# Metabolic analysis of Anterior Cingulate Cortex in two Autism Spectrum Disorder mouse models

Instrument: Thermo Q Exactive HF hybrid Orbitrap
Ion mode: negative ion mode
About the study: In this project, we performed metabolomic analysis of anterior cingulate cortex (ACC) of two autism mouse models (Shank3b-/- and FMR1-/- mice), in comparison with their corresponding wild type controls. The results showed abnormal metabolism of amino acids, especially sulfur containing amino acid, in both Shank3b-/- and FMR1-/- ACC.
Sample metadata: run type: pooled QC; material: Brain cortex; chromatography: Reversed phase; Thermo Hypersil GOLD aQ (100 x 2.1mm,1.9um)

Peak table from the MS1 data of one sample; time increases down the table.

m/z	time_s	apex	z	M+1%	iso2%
925.5776	965	1.8e5	-	-	-
697.3839	965	1.4e5	1	35	-
722.4204	965	1.3e5	-	-	-
833.6419	965	1.2e5	-	-	-
761.3943	965	1.2e5	-	-	-
711.3999	965	9.8e4	-	-	-
607.4839	965	8.7e4	-	-	-
607.3696	965	8.2e4	-	-	-
607.6915	965	7.6e4	-	-	-
893.5354	965	6.6e4	-	-	-
654.3786	965	5.5e4	-	-	-
664.4521	965	5.4e4	-	-	-
771.4814	966	2.2e5	1	52	-
714.3802	966	1.8e5	1	54	-
501.1840	966	1.5e5	-	-	-
967.5546	966	1.3e5	-	-	-
753.2992	966	1.3e5	1	71	-
807.5884	966	1.2e5	-	-	-
973.5863	966	1.2e5	-	-	-
760.3919	966	1.1e5	-	-	-
796.4207	966	7.9e4	-	-	-
696.3858	966	6.9e4	-	-	-
855.5602	966	6.9e4	-	-	-
679.4660	966	5.5e4	-	-	-
623.3678	966	5.3e4	-	-	-
714.4385	966	5.3e4	-	-	-
723.4179	967	2.7e5	-	-	-
819.6870	967	2.4e5	3	86	-
917.5918	967	2.3e5	1	35	-
739.3964	967	2.1e5	-	-	-
688.3759	967	2.1e5	1	46	26
778.5074	967	1.9e5	1	62	-
621.4431	967	1.8e5	1	42	-
783.4038	967	1.8e5	1	68	44
740.3938	967	1.8e5	-	-	-
702.5464	967	1.4e5	1	54	-
711.4380	967	1.4e5	1	72	-
738.3992	967	1.3e5	-	-	-
664.3952	967	1.1e5	-	-	-
592.4151	967	1.1e5	-	-	-
